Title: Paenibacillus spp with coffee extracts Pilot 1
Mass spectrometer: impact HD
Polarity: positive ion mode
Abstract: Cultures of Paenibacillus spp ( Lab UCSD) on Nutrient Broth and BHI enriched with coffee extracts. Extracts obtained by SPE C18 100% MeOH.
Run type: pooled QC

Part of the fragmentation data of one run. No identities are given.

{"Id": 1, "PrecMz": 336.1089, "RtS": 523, "ms2": [[336.107, 999], [308.074, 61], [186.970, 84], [172.953, 46], [104.956, 330], [90.938, 76]]}

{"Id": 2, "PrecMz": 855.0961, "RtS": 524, "ms2": [[855.090, 999], [853.587, 79], [852.834, 52], [852.581, 90], [840.076, 55], [758.020, 57], [699.979, 53], [699.480, 55], [687.437, 73], [686.447, 62], [685.446, 69], [670.457, 72], [612.912, 67], [612.412, 91], [583.392, 77], [532.351, 57], [525.348, 77], [512.672, 53], [496.831, 54], [474.307, 67], [473.967, 56], [467.305, 78], [454.964, 65], [438.783, 55], [389.242, 67], [247.811, 58], [233.154, 53], [186.102, 63]]}

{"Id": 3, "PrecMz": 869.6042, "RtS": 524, "ms2": [[869.605, 999], [867.582, 50], [866.842, 67], [866.606, 112], [866.350, 172], [866.104, 138], [865.844, 94], [865.599, 58], [855.598, 186], [855.343, 152], [855.093, 238], [854.852, 233], [854.605, 184], [853.580, 60], [827.537, 52], [827.306, 109], [826.813, 97], [728.493, 63], [670.956, 84], [590.396, 53], [584.391, 62], [583.394, 50], [532.031, 61], [467.302, 55], [454.967, 51], [416.260, 49], [409.260, 52], [380.234, 62]]}

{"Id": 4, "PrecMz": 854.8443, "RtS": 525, "ms2": [[854.841, 999], [853.073, 77], [852.826, 68], [852.574, 56], [852.327, 56], [845.091, 62], [840.333, 77], [815.566, 76], [758.030, 86], [699.473, 111], [687.440, 81], [686.446, 73], [670.447, 62], [641.425, 74], [612.411, 91], [583.894, 82], [583.390, 98], [525.343, 80], [496.320, 98], [474.309, 55], [473.978, 108], [454.957, 58], [447.290, 55], [438.785, 56], [415.931, 81], [371.227, 79], [247.809, 56], [117.058, 70]]}

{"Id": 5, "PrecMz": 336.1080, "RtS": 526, "ms2": [[336.108, 999], [308.084, 52], [186.968, 83], [176.039, 56], [104.956, 341], [64.934, 42]]}

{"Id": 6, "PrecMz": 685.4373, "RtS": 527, "ms2": [[685.437, 999]]}

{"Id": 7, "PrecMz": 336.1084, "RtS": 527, "ms2": [[336.107, 999], [308.075, 45], [172.951, 45], [104.957, 266], [90.938, 52]]}

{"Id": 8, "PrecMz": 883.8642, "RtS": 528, "ms2": [[883.861, 188], [881.957, 65], [881.613, 221], [881.281, 446], [880.946, 849], [880.867, 41], [880.612, 999], [880.276, 604], [880.107, 42], [879.934, 43], [869.860, 41], [869.604, 85], [869.353, 84], [869.100, 56], [861.935, 51], [861.596, 98], [861.266, 155], [860.927, 119]]}

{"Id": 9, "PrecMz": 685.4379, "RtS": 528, "ms2": [[685.437, 999], [519.259, 6]]}

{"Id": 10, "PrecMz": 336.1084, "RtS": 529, "ms2": [[336.108, 999], [308.073, 82], [186.968, 39], [175.011, 36], [172.953, 48], [104.956, 352]]}

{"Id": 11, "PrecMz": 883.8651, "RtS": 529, "ms2": [[883.865, 239], [881.946, 70], [881.614, 217], [881.282, 423], [880.947, 870], [880.872, 45], [880.612, 999], [880.357, 61], [880.277, 612], [869.854, 55], [869.607, 56], [869.358, 75], [869.106, 46], [861.930, 68], [861.601, 80], [861.266, 130], [860.930, 117]]}

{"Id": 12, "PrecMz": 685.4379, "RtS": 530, "ms2": [[685.437, 999]]}

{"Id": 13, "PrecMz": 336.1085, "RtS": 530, "ms2": [[336.109, 999], [308.072, 49], [186.970, 89], [175.009, 35], [172.957, 46], [104.956, 260]]}

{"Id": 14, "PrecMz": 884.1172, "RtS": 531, "ms2": [[884.118, 226], [881.951, 85], [881.619, 246], [881.282, 363], [880.948, 681], [880.614, 999], [880.278, 446], [869.605, 50], [869.353, 72], [869.105, 54], [861.600, 76], [861.267, 163], [860.933, 93]]}

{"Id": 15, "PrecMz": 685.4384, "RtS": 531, "ms2": [[685.438, 999]]}

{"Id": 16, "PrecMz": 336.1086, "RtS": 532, "ms2": [[336.109, 999], [308.076, 116], [186.971, 64], [176.042, 48], [104.956, 243]]}

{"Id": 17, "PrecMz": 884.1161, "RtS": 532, "ms2": [[884.117, 229], [881.952, 77], [881.617, 205], [881.282, 446], [880.947, 815], [880.863, 64], [880.613, 999], [880.278, 520], [869.856, 45], [869.606, 59], [869.359, 69], [861.937, 49], [861.597, 59], [861.266, 104], [860.935, 99], [840.330, 41]]}

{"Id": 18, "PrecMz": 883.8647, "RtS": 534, "ms2": [[883.867, 205], [881.949, 77], [881.617, 214], [881.282, 407], [880.946, 743], [880.868, 49], [880.613, 999], [880.361, 64], [880.281, 560], [869.855, 43], [869.604, 79], [869.352, 60], [861.597, 81], [861.265, 83], [860.936, 59]]}

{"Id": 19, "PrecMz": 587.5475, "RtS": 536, "ms2": [[587.548, 999], [585.538, 116], [585.436, 26], [520.264, 78], [519.258, 176], [514.455, 31], [511.874, 24], [196.970, 24], [186.973, 38], [184.863, 31], [176.038, 36], [175.008, 35], [172.952, 25], [123.081, 37], [104.957, 28]]}

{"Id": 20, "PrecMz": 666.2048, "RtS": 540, "ms2": [[666.203, 999], [608.393, 48], [553.346, 48], [552.333, 63], [551.321, 86], [520.261, 46], [519.261, 322], [495.268, 189], [468.317, 60], [439.198, 131], [268.975, 57], [221.950, 44], [215.128, 42], [186.972, 128], [176.988, 43], [172.952, 93], [132.956, 45], [104.957, 86], [99.044, 59]]}

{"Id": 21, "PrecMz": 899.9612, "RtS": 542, "ms2": [[899.960, 999], [898.378, 290], [898.126, 220], [896.978, 69], [896.287, 97], [895.956, 97], [884.622, 150], [884.366, 198], [884.114, 166], [883.866, 167], [883.615, 112], [881.617, 135], [881.286, 115], [881.116, 62], [880.953, 359], [880.869, 86], [880.618, 620], [880.281, 531], [869.608, 112], [856.093, 106], [855.846, 68], [855.597, 245], [855.350, 376], [855.094, 494], [854.844, 433], [854.594, 307], [612.920, 63], [496.320, 66]]}

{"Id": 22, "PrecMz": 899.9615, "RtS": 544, "ms2": [[899.962, 999], [898.374, 230], [898.122, 169], [897.847, 54], [896.298, 72], [895.970, 94], [884.616, 96], [884.372, 162], [884.119, 249], [883.866, 165], [883.607, 121], [881.617, 55], [881.285, 189], [880.946, 339], [880.860, 107], [880.612, 494], [880.277, 365], [869.355, 78], [863.587, 73], [855.848, 117], [855.596, 165], [855.343, 336], [855.095, 395], [854.843, 378], [854.592, 231], [612.422, 56], [496.829, 55], [496.327, 62]]}

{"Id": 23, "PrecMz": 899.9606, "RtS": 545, "ms2": [[899.962, 999], [898.379, 241], [898.123, 188], [896.616, 101], [896.288, 96], [895.958, 67], [884.628, 71], [884.363, 203], [884.111, 310], [883.866, 254], [883.603, 127], [881.942, 61], [881.617, 125], [881.277, 136], [880.952, 401], [880.614, 530], [880.277, 472], [869.849, 90], [869.358, 69], [856.107, 58], [855.843, 100], [855.600, 220], [855.345, 332], [855.101, 381], [854.845, 500], [854.586, 154], [852.322, 55], [641.430, 68]]}

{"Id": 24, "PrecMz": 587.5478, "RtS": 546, "ms2": [[587.546, 999], [585.531, 190], [520.260, 114], [519.260, 429], [515.468, 25], [209.921, 22], [186.970, 82], [184.866, 54], [172.953, 29], [156.956, 20], [134.970, 22], [123.083, 53], [104.955, 74], [90.940, 23]]}

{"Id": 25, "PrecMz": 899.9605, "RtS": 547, "ms2": [[899.961, 999], [898.374, 210], [898.121, 144], [897.863, 88], [896.300, 84], [884.618, 88], [884.370, 187], [884.106, 296], [883.865, 227], [883.616, 147], [881.275, 165], [880.945, 475], [880.610, 657], [880.271, 506], [869.859, 67], [869.369, 49], [869.115, 63], [855.846, 68], [855.601, 140], [855.347, 351], [855.091, 293], [854.841, 391], [854.586, 194], [853.080, 53], [852.818, 55], [583.400, 50], [438.283, 61], [176.042, 52]]}

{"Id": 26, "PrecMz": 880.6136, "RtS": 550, "ms2": [[880.613, 999], [878.598, 30], [878.332, 20], [878.101, 19], [877.864, 15], [877.603, 18], [869.363, 25], [866.355, 26], [861.264, 26], [855.088, 16], [853.588, 18], [841.574, 16], [840.340, 20], [699.472, 19], [685.427, 17], [670.958, 18], [612.423, 26], [554.365, 35], [519.257, 15], [496.328, 23], [467.305, 16], [438.777, 27], [438.277, 23], [409.754, 16], [409.263, 17], [380.241, 22], [186.098, 26], [157.074, 16]]}

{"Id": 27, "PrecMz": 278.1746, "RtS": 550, "ms2": [[278.174, 197], [234.114, 70], [233.112, 731], [219.090, 117], [218.088, 577], [217.080, 127], [206.082, 70], [205.077, 483], [204.070, 402], [203.063, 290], [194.080, 54], [193.076, 145], [192.067, 303], [191.062, 999], [190.055, 83], [179.061, 359], [178.052, 368], [155.058, 335], [153.043, 59], [141.038, 53], [131.051, 49], [129.037, 237], [117.035, 837], [115.019, 136], [105.034, 514], [103.016, 51], [91.017, 539], [71.939, 60]]}

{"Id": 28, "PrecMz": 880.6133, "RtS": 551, "ms2": [[880.613, 999], [878.609, 16], [878.346, 28], [878.108, 15], [877.602, 21], [869.606, 32], [869.360, 21], [866.103, 16], [861.933, 16], [861.266, 25], [855.096, 18], [841.819, 17], [840.832, 25], [840.580, 16], [826.815, 18], [641.439, 22], [612.415, 23], [590.059, 17], [554.377, 22], [551.702, 16], [525.870, 16], [525.347, 28], [496.322, 28], [467.302, 15], [438.284, 28], [228.966, 22], [188.942, 17], [157.073, 15]]}

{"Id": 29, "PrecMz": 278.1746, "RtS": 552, "ms2": [[278.173, 129], [234.118, 65], [233.112, 619], [219.090, 122], [218.088, 851], [217.078, 123], [206.083, 68], [205.078, 490], [204.071, 303], [203.063, 293], [202.053, 103], [194.081, 57], [193.077, 215], [192.065, 252], [191.061, 999], [179.059, 232], [178.051, 232], [156.059, 50], [155.057, 403], [153.044, 81], [141.040, 67], [129.038, 300], [118.041, 85], [117.036, 517], [116.023, 49], [115.020, 227], [105.034, 476], [91.015, 381]]}

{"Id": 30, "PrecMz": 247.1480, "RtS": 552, "ms2": [[184.864, 117], [165.088, 82], [148.057, 230], [125.056, 71], [124.054, 999], [107.024, 97]]}

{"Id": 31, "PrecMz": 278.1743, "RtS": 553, "ms2": [[278.173, 196], [234.116, 61], [233.113, 782], [219.088, 142], [218.087, 734], [217.078, 150], [216.070, 67], [206.081, 72], [205.078, 427], [204.070, 362], [203.063, 273], [193.075, 158], [192.067, 270], [191.061, 999], [180.067, 55], [179.060, 391], [178.052, 275], [156.060, 54], [155.057, 318], [153.042, 63], [129.038, 186], [128.029, 57], [117.036, 702], [115.019, 156], [106.040, 65], [105.034, 487], [91.016, 408], [84.041, 122]]}

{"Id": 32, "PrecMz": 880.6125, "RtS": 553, "ms2": [[880.615, 999], [863.830, 42], [841.575, 38], [757.018, 28], [728.502, 28], [699.473, 27], [612.402, 26], [554.367, 33], [493.652, 27], [487.317, 37], [438.782, 26], [409.259, 51], [366.808, 39], [291.867, 26], [117.057, 28]]}

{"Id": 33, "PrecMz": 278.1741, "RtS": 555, "ms2": [[278.174, 173], [234.114, 86], [233.113, 569], [231.096, 49], [219.092, 64], [218.087, 554], [217.078, 156], [216.070, 59], [207.087, 71], [206.083, 114], [205.078, 334], [204.070, 263], [203.065, 259], [193.074, 91], [192.067, 177], [191.062, 999], [179.061, 264], [178.052, 270], [155.057, 359], [141.039, 78], [129.037, 235], [128.922, 44], [117.036, 644], [115.019, 185], [105.034, 583], [91.016, 449], [84.039, 65], [71.939, 50]]}

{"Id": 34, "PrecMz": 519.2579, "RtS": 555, "ms2": [[519.257, 999], [371.150, 13], [346.775, 17], [262.848, 19], [252.856, 13], [242.832, 24], [240.833, 12], [228.966, 13], [214.947, 21], [204.917, 13], [186.971, 27], [186.865, 23], [185.864, 14], [184.863, 122], [182.867, 14], [128.919, 15], [107.932, 15], [104.956, 70], [80.907, 13]]}

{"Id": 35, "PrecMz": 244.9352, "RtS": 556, "ms2": [[184.864, 58], [165.087, 76], [148.058, 233], [125.056, 116], [124.054, 999], [107.026, 107], [104.956, 119], [83.019, 49], [82.905, 45], [80.907, 136]]}

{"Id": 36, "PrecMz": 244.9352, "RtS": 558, "ms2": [[184.863, 46], [165.087, 97], [148.057, 170], [124.054, 999], [107.024, 120], [104.957, 62], [82.905, 52], [80.908, 159]]}

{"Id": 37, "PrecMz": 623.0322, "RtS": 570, "ms2": [[623.032, 936], [558.014, 324], [541.005, 90], [540.004, 999], [477.984, 351], [475.988, 249], [457.978, 69], [455.982, 221], [415.964, 151], [413.967, 141], [393.963, 199], [353.945, 44], [351.948, 85], [333.937, 62], [331.942, 150], [309.935, 40], [306.928, 45], [290.911, 46], [289.929, 51], [287.933, 56], [269.921, 49], [238.919, 44], [228.962, 113], [125.958, 40]]}

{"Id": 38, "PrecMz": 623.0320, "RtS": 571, "ms2": [[623.031, 865], [558.015, 308], [541.009, 77], [540.004, 999], [477.984, 370], [475.988, 208], [457.977, 62], [455.982, 189], [415.966, 106], [413.970, 121], [395.958, 43], [393.963, 249], [373.954, 44], [353.946, 56], [351.947, 85], [331.941, 146], [329.947, 42], [291.925, 59], [290.912, 50], [289.929, 72], [287.931, 43], [269.921, 42], [125.959, 44]]}

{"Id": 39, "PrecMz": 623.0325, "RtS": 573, "ms2": [[623.032, 868], [558.015, 290], [541.004, 104], [540.003, 999], [477.984, 411], [475.989, 243], [457.978, 61], [455.981, 209], [415.964, 161], [413.968, 154], [393.962, 232], [373.956, 45], [353.942, 52], [352.935, 44], [351.949, 108], [331.942, 113], [329.944, 52], [311.934, 41], [289.928, 68], [287.932, 41], [269.922, 48]]}

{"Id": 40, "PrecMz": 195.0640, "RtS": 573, "ms2": [[195.064, 73], [173.958, 83], [168.953, 116], [155.945, 130], [150.940, 979], [148.943, 67], [142.923, 242], [138.035, 203], [132.927, 999], [130.931, 71], [116.937, 49], [114.913, 138], [111.950, 99], [110.036, 43], [90.909, 126], [72.895, 353], [70.915, 171]]}

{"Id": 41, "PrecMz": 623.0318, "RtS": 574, "ms2": [[623.032, 868], [558.014, 346], [541.004, 103], [540.003, 999], [478.984, 44], [477.984, 382], [475.989, 239], [457.978, 67], [455.982, 219], [415.965, 155], [413.969, 171], [395.959, 42], [393.962, 242], [351.948, 103], [333.937, 41], [331.942, 129], [311.933, 57], [290.912, 46], [289.929, 75], [269.919, 54]]}

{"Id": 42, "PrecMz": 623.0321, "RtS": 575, "ms2": [[623.032, 944], [558.014, 336], [541.005, 115], [540.003, 999], [478.986, 42], [477.985, 405], [475.988, 213], [457.977, 53], [455.983, 206], [415.965, 137], [413.970, 153], [395.958, 45], [393.963, 215], [373.954, 41], [353.944, 48], [351.949, 99], [331.940, 139], [291.923, 42], [290.912, 48], [289.929, 86], [269.920, 47]]}

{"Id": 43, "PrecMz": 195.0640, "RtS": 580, "ms2": [[195.064, 105], [173.958, 107], [168.952, 103], [155.946, 135], [150.940, 900], [148.945, 61], [142.923, 281], [138.035, 387], [132.927, 999], [130.931, 72], [123.009, 62], [114.913, 134], [111.949, 120], [110.036, 106], [100.907, 45], [90.909, 127], [88.930, 47], [72.895, 381], [70.915, 226]]}

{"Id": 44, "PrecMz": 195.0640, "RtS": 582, "ms2": [[195.064, 120], [173.959, 85], [168.953, 120], [155.946, 105], [150.940, 905], [148.944, 68], [142.924, 233], [138.035, 482], [132.927, 999], [130.931, 81], [129.963, 48], [123.009, 70], [114.913, 149], [111.950, 90], [110.036, 122], [90.909, 153], [72.895, 366], [70.915, 191]]}

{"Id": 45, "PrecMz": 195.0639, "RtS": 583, "ms2": [[195.063, 163], [173.959, 72], [168.952, 109], [155.946, 105], [150.940, 929], [148.945, 60], [142.924, 251], [138.035, 640], [132.927, 999], [130.931, 82], [123.010, 96], [114.913, 139], [111.950, 87], [110.036, 181], [90.909, 138], [88.930, 50], [83.020, 51], [72.895, 360], [70.915, 180]]}

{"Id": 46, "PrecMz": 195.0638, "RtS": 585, "ms2": [[195.064, 195], [173.958, 72], [168.952, 116], [155.945, 103], [154.045, 43], [150.940, 910], [148.944, 66], [142.924, 247], [138.035, 782], [132.927, 999], [130.931, 74], [123.010, 135], [114.913, 127], [111.949, 95], [110.036, 245], [109.005, 43], [90.909, 112], [88.930, 43], [83.021, 53], [72.895, 360], [70.915, 181]]}

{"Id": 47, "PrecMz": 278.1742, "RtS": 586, "ms2": [[278.174, 291], [237.042, 73], [233.112, 549], [219.090, 103], [218.088, 795], [217.080, 138], [205.077, 519], [204.069, 358], [203.063, 231], [193.075, 125], [192.067, 284], [191.061, 999], [190.053, 77], [179.060, 355], [178.052, 285], [173.959, 106], [156.060, 87], [155.057, 322], [150.939, 125], [134.966, 110], [132.926, 177], [129.038, 245], [117.035, 368], [116.951, 250], [115.018, 160], [105.034, 531], [98.938, 654], [91.016, 376]]}

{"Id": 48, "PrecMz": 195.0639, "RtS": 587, "ms2": [[195.064, 239], [173.959, 71], [168.953, 90], [155.946, 127], [150.940, 817], [148.944, 92], [142.924, 246], [138.035, 945], [132.927, 999], [130.931, 88], [123.009, 147], [114.913, 125], [111.949, 91], [110.036, 222], [109.004, 44], [90.909, 92], [83.020, 84], [72.895, 345], [70.915, 174]]}

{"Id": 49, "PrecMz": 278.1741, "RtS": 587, "ms2": [[278.175, 272], [252.945, 113], [237.045, 110], [234.116, 125], [233.112, 538], [218.089, 868], [217.080, 109], [206.083, 173], [205.078, 675], [204.070, 388], [203.061, 328], [193.077, 207], [192.065, 229], [191.062, 999], [180.017, 90], [179.060, 428], [178.051, 377], [155.057, 378], [134.965, 238], [132.926, 93], [129.040, 267], [118.038, 96], [117.036, 638], [116.953, 271], [115.019, 180], [105.034, 738], [98.938, 564], [91.015, 516]]}

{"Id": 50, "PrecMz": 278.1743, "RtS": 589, "ms2": [[278.172, 242], [233.112, 517], [219.090, 83], [218.087, 700], [217.079, 158], [206.081, 95], [205.079, 623], [204.069, 255], [203.062, 331], [193.076, 188], [192.067, 225], [191.062, 999], [179.059, 329], [178.052, 317], [155.057, 463], [150.940, 145], [134.966, 111], [132.927, 145], [129.038, 255], [118.040, 117], [117.035, 749], [116.951, 189], [115.020, 125], [105.033, 441], [103.018, 95], [98.938, 470], [91.016, 504], [84.040, 112]]}

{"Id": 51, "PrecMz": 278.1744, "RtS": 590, "ms2": [[278.174, 212], [237.046, 73], [234.117, 69], [233.113, 651], [219.092, 117], [218.087, 783], [217.079, 118], [205.079, 545], [204.070, 340], [203.063, 252], [193.074, 130], [192.067, 277], [191.061, 999], [179.060, 414], [178.053, 262], [155.057, 410], [141.039, 62], [134.967, 119], [132.926, 81], [129.037, 131], [118.038, 76], [117.035, 584], [116.951, 247], [115.020, 157], [110.036, 70], [105.033, 619], [98.939, 284], [91.015, 482]]}
